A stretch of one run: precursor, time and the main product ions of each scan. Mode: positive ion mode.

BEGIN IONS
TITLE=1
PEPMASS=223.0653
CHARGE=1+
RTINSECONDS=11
107.9780 17
212.0036 16
223.0634 100
END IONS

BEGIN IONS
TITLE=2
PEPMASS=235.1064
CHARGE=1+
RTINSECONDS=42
111.0533 17
114.0143 1
115.8538 1
151.0388 45
196.9476 1
207.0323 2
207.0538 2
210.0965 1
211.9005 3
222.9505 1
224.9275 2
229.9288 2
235.1060 100
END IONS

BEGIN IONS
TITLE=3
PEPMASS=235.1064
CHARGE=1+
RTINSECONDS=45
111.0533 15
113.9635 10
131.9739 19
151.0387 46
154.9907 2
207.0320 2
211.9314 3
229.9261 4
235.1057 100
END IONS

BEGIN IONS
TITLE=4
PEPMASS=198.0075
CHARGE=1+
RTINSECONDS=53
66.9019 3
78.0344 3
82.8741 4
84.9548 3
108.9571 3
131.9744 3
135.9059 11
156.9791 3
174.9325 8
174.9691 8
174.9910 27
187.9215 7
192.9782 5
193.0017 100
END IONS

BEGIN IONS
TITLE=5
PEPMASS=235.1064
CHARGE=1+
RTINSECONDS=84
111.0533 16
113.9634 3
131.9740 6
151.0388 50
207.0322 2
207.0546 1
224.9271 1
229.9275 3
235.1060 100
END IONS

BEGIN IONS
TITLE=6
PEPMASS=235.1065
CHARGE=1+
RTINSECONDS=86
111.0534 17
113.9636 4
131.9741 7
151.0388 53
207.0312 1
207.0532 1
224.9288 1
226.8935 1
229.9268 3
235.1059 100
END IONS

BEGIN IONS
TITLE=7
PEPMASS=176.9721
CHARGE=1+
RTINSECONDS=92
56.9555 5
60.9121 4
61.0105 4
68.0856 4
89.0872 5
101.0742 5
125.1254 5
128.9509 10
131.0018 9
133.1426 5
138.9483 5
146.9612 11
149.0121 72
153.9368 50
155.8718 6
156.0130 5
167.0225 100
171.9473 14
END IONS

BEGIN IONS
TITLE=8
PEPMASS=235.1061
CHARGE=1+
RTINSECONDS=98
111.0533 18
113.9634 3
131.9740 6
148.9890 2
151.0387 49
154.9901 1
207.0311 3
207.0542 1
224.9277 1
229.9279 2
235.1058 100
END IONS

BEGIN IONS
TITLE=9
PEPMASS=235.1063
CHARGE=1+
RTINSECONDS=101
111.0533 18
113.9634 4
131.9740 5
148.9888 3
151.0387 46
182.9149 1
207.0308 4
207.0534 1
209.0198 1
224.9261 1
229.9262 3
235.1058 100
END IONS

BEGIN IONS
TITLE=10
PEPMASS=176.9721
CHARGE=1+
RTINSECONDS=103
50.9907 5
64.0489 6
65.0683 6
101.1361 6
128.9510 13
131.0014 7
135.9256 6
135.9641 6
146.9615 11
149.0122 79
149.0231 12
153.9366 46
157.9259 7
167.0227 100
171.9469 15
END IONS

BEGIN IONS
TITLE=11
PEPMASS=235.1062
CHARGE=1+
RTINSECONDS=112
111.0533 16
113.9632 3
131.9742 4
148.9890 2
151.0387 47
179.1065 1
205.0164 1
207.0307 5
211.9291 1
224.9256 1
229.9270 3
235.1057 100
END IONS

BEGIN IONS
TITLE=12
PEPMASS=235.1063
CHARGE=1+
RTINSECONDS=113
111.0534 15
113.9632 3
131.9739 6
148.9893 1
151.0388 43
193.9283 1
207.0313 2
207.0539 2
224.9271 1
229.9272 2
235.1059 100
END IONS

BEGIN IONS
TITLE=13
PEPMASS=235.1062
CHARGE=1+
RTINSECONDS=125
111.0533 17
113.9636 2
131.9741 4
151.0387 47
207.0316 5
207.0532 1
229.9266 3
235.1059 100
END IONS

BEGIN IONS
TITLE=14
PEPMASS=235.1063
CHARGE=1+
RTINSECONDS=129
111.0533 19
113.9635 3
131.9741 5
151.0388 48
207.0315 6
207.0524 1
229.9274 3
235.1058 100
END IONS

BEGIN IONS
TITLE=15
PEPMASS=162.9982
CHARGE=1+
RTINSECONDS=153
116.9659 16
139.9820 100
END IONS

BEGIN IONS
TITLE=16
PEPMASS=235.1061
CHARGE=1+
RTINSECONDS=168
111.0533 18
113.9636 2
131.9737 4
151.0387 55
207.0301 1
207.0546 1
229.9271 2
235.1058 100
END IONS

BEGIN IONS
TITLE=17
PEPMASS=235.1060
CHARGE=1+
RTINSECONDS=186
86.0960 11
111.0532 17
113.9636 2
125.8727 1
131.9739 4
151.0387 47
211.9292 1
229.9281 2
235.1058 100
END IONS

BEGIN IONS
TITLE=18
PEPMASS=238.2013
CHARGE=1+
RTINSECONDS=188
51.9897 4
52.0682 4
69.0797 5
134.9035 53
153.8254 5
177.8608 5
185.8571 5
186.9199 14
204.9314 10
211.9498 5
214.9143 100
232.9263 10
235.0646 5
END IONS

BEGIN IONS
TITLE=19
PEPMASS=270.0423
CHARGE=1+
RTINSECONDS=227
197.8252 4
200.1013 4
201.0209 4
213.0519 3
214.0029 3
218.8847 3
219.1239 3
235.9878 4
236.8946 6
246.8830 15
247.0255 100
264.8899 13
265.0353 16
270.0415 6
END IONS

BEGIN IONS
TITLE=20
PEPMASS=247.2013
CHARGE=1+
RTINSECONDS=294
105.0111 4
107.0730 5
114.8736 5
124.0370 5
124.0866 4
133.8581 4
182.8744 5
208.8824 23
220.8276 5
226.8931 100
231.8991 7
236.8768 10
END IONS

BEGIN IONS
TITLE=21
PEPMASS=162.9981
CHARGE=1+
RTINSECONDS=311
116.9657 16
139.9818 100
END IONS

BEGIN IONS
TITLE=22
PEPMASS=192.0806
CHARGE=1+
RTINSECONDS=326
71.0783 1
140.9262 1
145.9402 1
167.0854 2
168.9467 6
168.9781 4
169.0644 21
190.2348 1
192.0805 100
END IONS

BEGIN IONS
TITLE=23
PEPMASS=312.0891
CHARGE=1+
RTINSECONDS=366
215.0354 4
253.0509 9
271.0621 19
289.0728 100
307.0834 24
312.0891 6
END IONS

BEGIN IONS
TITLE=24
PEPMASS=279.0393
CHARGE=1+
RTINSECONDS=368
51.9460 3
70.9035 3
96.8947 3
101.9471 3
110.9971 3
120.9653 3
129.0542 3
160.1343 3
170.2069 4
221.1146 5
268.7646 4
279.0385 100
END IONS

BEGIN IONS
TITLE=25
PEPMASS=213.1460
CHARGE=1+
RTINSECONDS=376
54.0490 4
65.8994 3
67.9306 3
78.9398 4
170.9928 3
213.1452 100
END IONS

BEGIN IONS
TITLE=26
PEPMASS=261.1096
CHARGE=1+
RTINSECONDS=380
54.0642 5
66.8991 5
87.9452 5
127.0317 7
150.0180 6
161.1515 6
182.9893 12
194.9897 17
226.1491 6
231.8723 6
261.1084 100
END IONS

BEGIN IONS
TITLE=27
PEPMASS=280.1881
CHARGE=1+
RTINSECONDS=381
77.0296 4
97.8555 4
137.8785 4
142.1580 9
148.0497 5
170.2186 4
182.0087 5
202.1794 8
280.1876 100
END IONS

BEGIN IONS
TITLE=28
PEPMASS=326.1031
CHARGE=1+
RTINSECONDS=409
62.0584 6
68.9566 6
105.0558 7
107.0852 7
200.7867 6
255.0659 7
278.7793 6
285.0790 24
303.0887 100
321.0970 22
322.9893 6
326.1048 9
END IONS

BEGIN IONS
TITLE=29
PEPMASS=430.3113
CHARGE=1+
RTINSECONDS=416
100.1117 3
113.0594 12
142.1588 100
202.1796 38
430.3152 42
END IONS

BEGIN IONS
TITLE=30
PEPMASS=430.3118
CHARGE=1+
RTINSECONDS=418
100.1116 3
113.0593 11
142.1587 100
202.1797 37
430.3150 35
END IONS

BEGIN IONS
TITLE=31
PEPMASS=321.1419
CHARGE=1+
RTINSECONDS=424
58.9661 1
60.0179 2
75.0591 1
82.9588 1
99.9310 1
119.0029 1
119.8814 2
135.9797 2
154.1412 2
172.8473 2
185.9132 2
204.9008 2
225.2246 2
261.1461 2
279.0943 42
310.6940 1
321.1407 100
END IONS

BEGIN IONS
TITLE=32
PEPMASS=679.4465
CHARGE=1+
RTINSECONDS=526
76.1030 29
89.0597 100
119.0469 29
133.0854 76
158.1587 29
226.2290 30
234.1207 30
273.7429 30
380.9361 32
407.7550 30
431.2929 39
505.0511 47
620.0059 32
END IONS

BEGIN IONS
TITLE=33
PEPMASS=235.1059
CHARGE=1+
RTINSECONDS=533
111.0534 22
151.0388 57
152.0421 2
235.1058 100
END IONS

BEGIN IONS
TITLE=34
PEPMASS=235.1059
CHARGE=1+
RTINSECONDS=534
111.0534 19
151.0388 47
152.0422 2
235.1058 100
END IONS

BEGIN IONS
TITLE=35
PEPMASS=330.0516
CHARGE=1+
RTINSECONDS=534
289.0238 4
307.0354 84
325.0459 100
330.0511 21
END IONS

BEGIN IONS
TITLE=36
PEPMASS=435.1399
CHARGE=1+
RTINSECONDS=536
351.0715 2
369.0810 4
371.0951 3
389.1066 17
394.1117 12
407.1180 73
412.1231 100
425.1271 3
430.1339 87
435.1387 17
END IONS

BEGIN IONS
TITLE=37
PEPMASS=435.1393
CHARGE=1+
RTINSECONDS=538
351.0698 3
367.0673 2
369.0812 10
371.0934 2
387.0916 3
389.1068 22
394.1112 6
407.1178 100
412.1230 55
425.1277 2
430.1337 49
435.1390 12
END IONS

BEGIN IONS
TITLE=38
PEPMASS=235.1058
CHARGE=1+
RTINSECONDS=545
111.0532 17
151.0386 45
235.1055 100
END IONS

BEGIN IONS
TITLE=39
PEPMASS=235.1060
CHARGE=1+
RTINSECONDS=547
111.0534 15
151.0388 43
235.1059 100
END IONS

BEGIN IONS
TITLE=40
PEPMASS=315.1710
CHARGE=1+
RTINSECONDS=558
114.9612 5
115.9675 2
153.1023 4
154.1085 49
155.1122 4
170.0856 91
171.0892 7
181.0867 2
186.1649 4
315.1708 100
END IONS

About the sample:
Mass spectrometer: LTQ Orbitrap Elite
Run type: blank
Data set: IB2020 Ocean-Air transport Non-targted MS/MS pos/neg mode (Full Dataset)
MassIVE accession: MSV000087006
